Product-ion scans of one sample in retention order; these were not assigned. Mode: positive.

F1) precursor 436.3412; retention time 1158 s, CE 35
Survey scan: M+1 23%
m/z, INTENSITY
260.130, 44
278.993, 21
391.219, 999
394.928, 50
417.909, 96
418.934, 54

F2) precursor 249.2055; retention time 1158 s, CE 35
m/z, INTENSITY
100.906, 36
115.016, 360
116.960, 91
123.027, 43
172.986, 999
174.892, 70
179.122, 25
193.160, 117
203.108, 53
205.020, 36
208.136, 61
208.955, 63
221.141, 34
227.736, 22
231.086, 348

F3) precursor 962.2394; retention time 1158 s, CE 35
m/z, INTENSITY
960.359, 999

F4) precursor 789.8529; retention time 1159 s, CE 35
m/z, INTENSITY
696.928, 583
698.070, 405
717.761, 79
743.937, 929
755.006, 999
763.573, 138
771.692, 525
772.803, 400
774.990, 246
776.004, 375

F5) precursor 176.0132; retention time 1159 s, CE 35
m/z, INTENSITY
129.983, 124
132.895, 199
133.943, 43
134.925, 697
137.090, 39
147.102, 37
153.035, 24
158.071, 999
158.938, 35

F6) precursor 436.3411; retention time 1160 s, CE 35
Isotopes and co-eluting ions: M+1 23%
m/z, INTENSITY
149.084, 46
278.917, 22
390.274, 95
391.150, 999
394.791, 26
408.182, 28
417.818, 53
432.871, 20

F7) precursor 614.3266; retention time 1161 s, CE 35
m/z, INTENSITY
359.214, 253
394.151, 155
463.188, 241
534.913, 70
570.651, 284
571.329, 192
588.035, 233
593.540, 528
595.850, 827
596.638, 999

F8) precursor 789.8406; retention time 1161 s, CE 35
m/z, INTENSITY
567.817, 999
676.269, 135
679.209, 164
717.841, 401
753.030, 135
771.818, 857

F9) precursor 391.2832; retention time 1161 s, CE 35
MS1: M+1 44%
m/z, INTENSITY
149.010, 999
150.054, 506
167.001, 173
168.049, 34
260.832, 47
279.037, 163
280.017, 242
303.118, 201
304.942, 56
336.137, 90
336.974, 47
346.021, 116
347.204, 45
348.959, 145
351.056, 51
352.054, 23
363.904, 105
369.013, 50
373.812, 210
374.693, 96

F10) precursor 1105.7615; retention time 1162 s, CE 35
m/z, INTENSITY
1105.371, 310
1106.195, 999

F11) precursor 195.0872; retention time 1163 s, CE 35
m/z, INTENSITY
88.953, 53
109.908, 38
133.119, 33
138.050, 999
151.103, 42
153.969, 20
163.059, 24
167.006, 20
176.849, 618

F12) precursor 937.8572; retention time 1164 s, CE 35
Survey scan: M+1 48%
m/z, INTENSITY
431.335, 345
684.717, 507
685.587, 275
687.543, 393
809.798, 294
848.194, 253
873.434, 297
907.589, 412
920.224, 999

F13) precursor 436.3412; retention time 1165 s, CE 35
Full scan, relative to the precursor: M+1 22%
m/z, INTENSITY
149.152, 79
259.795, 36
279.003, 22
344.207, 24
391.184, 999
418.028, 54

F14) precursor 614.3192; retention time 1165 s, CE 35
m/z, INTENSITY
553.125, 370
567.559, 352
568.182, 51
570.488, 93
573.044, 99
573.806, 104
586.729, 102
595.711, 999
596.764, 622
598.942, 133

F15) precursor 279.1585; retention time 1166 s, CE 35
m/z, INTENSITY
148.952, 366
167.004, 216
201.025, 47
204.815, 999
238.056, 243
243.061, 37
251.064, 38
260.185, 22
260.974, 207

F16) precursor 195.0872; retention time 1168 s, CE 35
m/z, INTENSITY
89.036, 46
109.994, 33
132.946, 39
135.122, 21
137.997, 999
150.974, 51
153.871, 20
163.168, 22
176.890, 701

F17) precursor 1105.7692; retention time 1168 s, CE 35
m/z, INTENSITY
1105.865, 999

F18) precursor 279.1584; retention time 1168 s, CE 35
m/z, INTENSITY
135.179, 22
136.985, 20
148.974, 436
166.938, 255
201.043, 29
204.982, 999
222.952, 32
233.031, 21
235.205, 25
235.996, 57
237.289, 119
238.029, 293
251.142, 28
260.839, 282
270.013, 24

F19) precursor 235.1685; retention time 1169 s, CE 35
m/z, INTENSITY
179.085, 999
189.086, 59
190.075, 22
192.950, 22
193.915, 300
207.134, 24
211.877, 44
217.018, 208
219.966, 29

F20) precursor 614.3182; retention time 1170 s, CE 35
m/z, INTENSITY
326.885, 189
356.077, 135
478.891, 432
525.674, 547
533.438, 291
534.633, 134
543.641, 243
557.616, 168
570.833, 340
573.045, 87
581.823, 561
583.780, 999
584.748, 87
588.645, 94
596.836, 783
604.021, 203

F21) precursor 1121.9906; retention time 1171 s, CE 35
m/z, INTENSITY
462.255, 24
554.141, 26
654.844, 23
678.130, 20
758.392, 27
766.924, 45
778.086, 158
779.203, 46
790.103, 47
878.125, 296
879.269, 48
890.198, 273
898.065, 27
970.069, 47
990.204, 999
991.098, 136
1121.977, 333

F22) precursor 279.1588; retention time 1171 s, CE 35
m/z, INTENSITY
95.022, 26
148.992, 370
166.959, 220
199.154, 29
201.139, 41
204.894, 999
222.963, 39
237.288, 208
237.911, 233
251.207, 31
261.019, 352
264.042, 32
269.928, 28

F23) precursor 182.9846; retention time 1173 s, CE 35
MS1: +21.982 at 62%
m/z, INTENSITY
141.877, 999
165.037, 36

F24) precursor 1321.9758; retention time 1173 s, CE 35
m/z, INTENSITY
563.151, 46
651.793, 25
655.217, 61
746.097, 73
766.156, 48
778.052, 41
846.435, 29
858.225, 20
866.196, 97
878.233, 142
879.159, 43
958.095, 20
966.204, 32
978.175, 518
979.130, 50
990.217, 455
1078.065, 238
1090.072, 917
1091.229, 162
1170.169, 53
1190.182, 999
1301.979, 60

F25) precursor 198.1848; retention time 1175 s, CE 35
m/z, INTENSITY
67.025, 154
68.994, 303
78.984, 190
81.014, 366
83.074, 755
85.983, 116
93.061, 366
95.038, 373
96.924, 999
100.084, 302
106.981, 566
109.121, 149
111.070, 231
114.136, 243
121.095, 483
128.150, 266
135.082, 98
138.988, 114
156.087, 151
157.006, 239
163.065, 164
180.122, 365

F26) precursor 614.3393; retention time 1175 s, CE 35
m/z, INTENSITY
289.318, 138
478.845, 67
541.865, 78
550.246, 530
569.218, 387
572.989, 321
579.173, 209
595.590, 999
596.955, 149
598.972, 74

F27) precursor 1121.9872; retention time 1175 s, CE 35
m/z, INTENSITY
440.324, 39
543.150, 51
554.844, 36
561.299, 23
566.151, 44
626.316, 33
666.221, 58
667.284, 26
678.222, 74
757.825, 32
766.234, 68
778.214, 240
779.111, 100
787.083, 66
858.339, 95
878.202, 404
879.094, 102
890.192, 201
891.434, 50
969.978, 50
990.235, 999
991.252, 258

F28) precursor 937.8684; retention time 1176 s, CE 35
m/z, INTENSITY
894.508, 999
919.772, 913
922.474, 811
923.711, 665

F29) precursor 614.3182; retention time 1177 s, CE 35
m/z, INTENSITY
496.517, 273
514.748, 96
535.978, 65
556.778, 49
567.446, 492
570.245, 352
572.751, 257
575.236, 107
594.920, 222
595.884, 999
597.033, 385
597.859, 212

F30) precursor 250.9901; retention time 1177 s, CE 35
m/z, INTENSITY
107.005, 25
116.952, 78
136.031, 76
136.948, 37
151.139, 43
172.116, 31
174.093, 31
174.990, 113
180.060, 154
181.154, 48
186.914, 42
191.151, 43
195.222, 24
205.048, 41
207.035, 56
208.974, 89
210.041, 42
223.212, 25
226.812, 44
232.928, 999
235.102, 142
235.980, 37

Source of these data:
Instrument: LTQ-FT (Thermo Fisher Scientific)
Sample: blank injection
Study: LC-MS analysis of parsley
Repository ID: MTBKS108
